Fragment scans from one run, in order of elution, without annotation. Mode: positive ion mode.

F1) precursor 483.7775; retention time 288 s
# Very strong [above 50% of base peak]
156.0826
# Strong [20-50%]
362.2246, 461.2673, 467.2689, 475.2643, 481.1978, 483.7716
# Medium [5-20%]
171.0643, 183.0940, 194.0584, 311.2114, 346.6984, 388.1289, 408.0005, 469.7788, 471.2827, 476.2824, 482.2658

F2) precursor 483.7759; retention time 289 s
# Very strong [above 50% of base peak]
156.0812
# Strong [20-50%]
461.7658, 475.2613, 476.2685
# Medium [5-20%]
125.0668, 175.1333, 183.0928, 190.0500, 193.1353, 314.1393, 341.7103, 343.3493, 348.1415, 378.7180, 384.2454, 422.9524, 467.7639, 469.7715

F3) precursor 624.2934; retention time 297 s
# Very strong [above 50% of base peak]
477.2421
# Strong [20-50%]
231.0418, 350.1635, 478.2419, 479.2443, 549.2610
# Medium [5-20%]
109.1037, 170.0716, 179.0503, 199.1444, 242.0718, 270.1035, 328.1096, 347.1974, 351.1710, 392.2243, 394.2341, 474.6762

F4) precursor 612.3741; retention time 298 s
# Very strong [above 50% of base peak]
612.3809
# Strong [20-50%]
409.2275
# Medium [5-20%]
104.1101, 120.0808, 132.1046, 259.9255, 322.9337, 351.1023, 355.1013, 368.9025, 393.1520, 395.1512, 425.2065, 431.9551, 469.2543, 516.8245, 526.2963, 580.3453

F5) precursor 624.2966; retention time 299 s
# Very strong [above 50% of base peak]
477.2444
# Strong [20-50%]
329.1104, 350.1687, 351.1652, 479.2415, 549.2576, 607.2975
# Medium [5-20%]
121.1232, 189.1483, 218.0732, 225.1299, 231.0509, 257.0742, 356.2006, 458.8875, 459.2293, 479.1172, 622.3395

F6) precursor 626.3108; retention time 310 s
# Very strong [above 50% of base peak]
479.2579
# Strong [20-50%]
352.1808, 480.2628, 551.2746
# Medium [5-20%]
239.0693, 241.0644, 256.0876, 301.2179, 328.1126, 333.1875, 353.1833, 376.2299, 378.2275, 394.2401, 481.2570, 482.2591, 552.2755, 553.2811

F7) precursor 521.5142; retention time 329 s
# Very strong [above 50% of base peak]
104.1055, 461.2247
# Strong [20-50%]
267.1233, 451.4915, 462.2281, 519.2759
# Medium [5-20%]
176.0748, 184.0731, 266.0380, 271.1391, 309.2030, 349.9932, 415.3983, 429.2254, 430.8638, 495.1276, 498.4989, 507.9924

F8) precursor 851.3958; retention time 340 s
# Very strong [above 50% of base peak]
437.1895
# Strong [20-50%]
438.1953
# Medium [5-20%]
104.1044, 200.0551, 256.9848, 370.9154, 432.4221, 436.0591, 436.9822, 437.2645, 439.1969, 512.8320, 564.4042, 640.1934, 676.1339, 735.2000, 807.9797, 808.0193

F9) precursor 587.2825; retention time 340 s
# Very strong [above 50% of base peak]
173.0786, 437.1936
# Strong [20-50%]
252.2816, 438.1992, 563.0953
# Medium [5-20%]
119.0860, 166.0978, 187.0874, 208.0689, 264.9675, 296.0988, 312.8915, 357.2379, 401.9366, 408.2252, 429.1630, 444.1335, 566.3538

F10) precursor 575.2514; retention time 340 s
# Very strong [above 50% of base peak]
573.2326
# Strong [20-50%]
184.0699, 241.1960, 349.2275, 456.9241
# Medium [5-20%]
145.0955, 158.9662, 198.9605, 232.1775, 242.1996, 247.1961, 330.8275, 350.2367, 416.1971, 430.1902, 516.2584, 573.3141, 573.5280

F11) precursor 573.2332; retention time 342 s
# Very strong [above 50% of base peak]
573.2285
# Medium [5-20%]
129.0259, 200.9204, 224.9331, 260.9468, 271.0080, 289.1780, 307.2220, 342.9070, 349.2229, 374.3119, 378.8769, 407.2612, 466.9550, 484.2193, 499.2901, 504.3412, 536.2089

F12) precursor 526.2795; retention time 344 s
# Very strong [above 50% of base peak]
168.0791
# Strong [20-50%]
169.0891, 184.0716, 524.3345
# Medium [5-20%]
98.9848, 104.1114, 123.0782, 123.1210, 125.1312, 137.1292, 147.1163, 150.0662, 239.2414, 307.2148, 309.2449, 310.2377, 386.2334, 426.3068

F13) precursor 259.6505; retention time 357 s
# Very strong [above 50% of base peak]
104.1082, 112.9919, 136.9308, 162.9487, 180.9572, 184.0749
# Strong [20-50%]
130.0065, 139.0320, 185.0740, 192.9581, 196.1086, 214.9603, 215.2200, 216.9900, 224.1723, 226.0166, 228.9802, 232.1351

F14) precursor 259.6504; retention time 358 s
# Very strong [above 50% of base peak]
104.1084, 184.0733
# Strong [20-50%]
112.9906, 118.9146, 121.9592, 124.9952, 130.0270, 131.0024, 133.0491, 162.9463, 180.9563, 192.9555, 208.0050, 210.9672, 212.9859, 244.0196, 256.0862, 258.0422

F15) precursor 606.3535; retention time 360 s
# Very strong [above 50% of base peak]
547.2790
# Strong [20-50%]
104.1071, 548.2780
# Medium [5-20%]
129.0689, 191.1794, 212.8561, 254.0997, 262.9245, 288.9145, 320.1966, 354.8614, 360.9721, 453.1847, 480.3427, 503.2635, 518.8264, 526.7074, 548.8451

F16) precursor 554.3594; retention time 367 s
# Very strong [above 50% of base peak]
104.1069
# Strong [20-50%]
184.0758, 443.2551
# Medium [5-20%]
99.0799, 125.0050, 166.0644, 240.0916, 273.0725, 284.0733, 299.1237, 302.0774, 308.2446, 369.2119, 370.6742, 495.2802, 505.3245, 523.3005, 554.3603

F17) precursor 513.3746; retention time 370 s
# Very strong [above 50% of base peak]
104.1055, 184.0750
# Strong [20-50%]
455.2446, 513.3696
# Medium [5-20%]
113.0636, 116.1051, 177.1643, 188.9157, 198.0952, 199.0341, 232.0321, 290.1634, 378.3150, 410.8189, 425.8794, 431.1815, 457.2681, 480.3334

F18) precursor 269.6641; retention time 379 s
# Very strong [above 50% of base peak]
104.1075, 112.9903, 139.0280, 180.9550, 184.0756, 185.0780, 192.9686, 210.9692, 237.9897, 261.1591
# Strong [20-50%]
124.9956, 129.9908, 136.9366, 149.0175, 167.0434, 186.2204, 208.0041, 240.0350

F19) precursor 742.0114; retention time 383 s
# Very strong [above 50% of base peak]
104.1071, 504.3369
# Strong [20-50%]
505.3396, 742.0067
# Medium [5-20%]
373.1610, 488.3748, 489.3208, 505.8703, 526.3185, 536.7798, 572.3419, 595.2294, 606.8218, 608.2591, 608.3033, 696.2672, 699.2807, 740.4492

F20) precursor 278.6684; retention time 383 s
# Very strong [above 50% of base peak]
104.1071, 112.9927, 184.0715
# Strong [20-50%]
113.0233, 118.8624, 124.9998, 136.9327, 149.0114, 154.9370, 192.9581, 196.1196, 198.9688, 210.9711, 212.9573, 226.0110, 236.9841, 254.9921, 270.2444

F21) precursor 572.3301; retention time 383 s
# Very strong [above 50% of base peak]
445.2678
# Strong [20-50%]
104.1064, 504.3390
# Medium [5-20%]
105.1107, 134.0424, 181.0875, 184.0732, 255.2616, 423.2250, 424.2240, 446.2728, 447.2744, 468.7537, 469.7536, 505.3450, 512.2764, 515.3315, 523.2634

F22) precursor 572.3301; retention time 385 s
# Very strong [above 50% of base peak]
104.1081, 184.0714, 445.2706, 504.3471
# Strong [20-50%]
104.8837, 124.9977, 158.9588, 173.0761, 174.1469, 260.0986, 277.1823, 404.8148, 422.2608, 423.2285, 423.2715, 505.3368, 515.3051
# Medium [5-20%]
294.0376

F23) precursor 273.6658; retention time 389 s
# Very strong [above 50% of base peak]
112.9915, 180.9564
# Strong [20-50%]
104.1073, 137.0617, 162.9480, 184.0740, 192.9549, 198.9703, 210.9650, 240.0292, 254.9931, 258.0368
# Medium [5-20%]
97.0872, 118.9201, 125.0044, 228.9724, 244.0230, 257.0297

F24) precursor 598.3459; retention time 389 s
# Very strong [above 50% of base peak]
104.1068, 471.2859, 530.3588
# Strong [20-50%]
472.2919, 531.3691
# Medium [5-20%]
163.0750, 185.0704, 197.0798, 242.9219, 274.0271, 343.1426, 387.2353, 393.1794, 449.2467, 473.2474, 493.2647, 568.3262, 571.1193

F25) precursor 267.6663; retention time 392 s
# Very strong [above 50% of base peak]
184.0763, 192.9564
# Strong [20-50%]
98.9829, 104.1063, 112.9927, 115.0809, 125.0003, 136.9310, 162.9447, 180.9582, 185.0777, 210.9728, 226.0183
# Medium [5-20%]
107.0842, 147.9915, 154.9398, 183.0294, 240.0129

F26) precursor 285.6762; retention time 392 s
# Very strong [above 50% of base peak]
104.1078, 184.0743
# Strong [20-50%]
112.9900, 130.0271, 139.0307, 162.9465, 192.9578, 208.0051, 210.9714, 222.0190, 226.0133, 236.9828, 254.9936, 268.1683, 277.1693
# Medium [5-20%]
136.9314, 240.0282, 267.7711

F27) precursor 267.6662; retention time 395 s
# Very strong [above 50% of base peak]
104.1078, 162.9469, 184.0723
# Strong [20-50%]
112.9900, 122.0206, 131.0015, 136.9297, 139.0336, 154.9382, 180.9592, 192.9581, 195.0425, 210.9694, 228.9790, 252.0192
# Medium [5-20%]
149.1313, 185.0756, 244.0210

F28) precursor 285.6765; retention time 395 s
# Very strong [above 50% of base peak]
104.1068, 184.0756
# Strong [20-50%]
112.9879, 192.9562, 210.9667
# Medium [5-20%]
124.9976, 133.0007, 139.1196, 154.9414, 162.9499, 192.9165, 198.9670, 208.0071, 229.9811, 247.1335, 251.1354, 258.0411, 277.1709

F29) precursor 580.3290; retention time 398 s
# Very strong [above 50% of base peak]
104.1076
# Strong [20-50%]
419.2296
# Medium [5-20%]
147.0151, 180.9663, 218.9734, 437.2393, 449.2387, 459.2853, 460.3089, 475.2465, 482.2463, 493.2570, 518.4048, 521.2656, 532.7675, 552.3213, 578.3864, 580.3261

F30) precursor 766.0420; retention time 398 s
# Very strong [above 50% of base peak]
518.3597
# Strong [20-50%]
519.3629
# Medium [5-20%]
104.1083, 309.1331, 402.0210, 459.2753, 496.3791, 497.3790, 501.2934, 504.3369, 508.3853, 516.3217, 520.3552, 521.3044, 521.3537, 521.8635, 763.5361, 764.0737

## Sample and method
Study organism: Scleractinia
MS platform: maXis
Preparation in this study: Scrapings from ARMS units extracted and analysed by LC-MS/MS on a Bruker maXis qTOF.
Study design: Scrapings from autonomous reef monitoring structures (ARMS) deployed around Papua New Guinea along a known pH gradient were profiled by LC-MS. The study aims to relate the metabolomes of the reef communities to the pH gradient.
Material: ARMS unit scrapings
Method: maXis qTOF LC-MS
Setting: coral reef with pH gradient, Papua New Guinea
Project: Papua New Guinea pH gradient ARMS
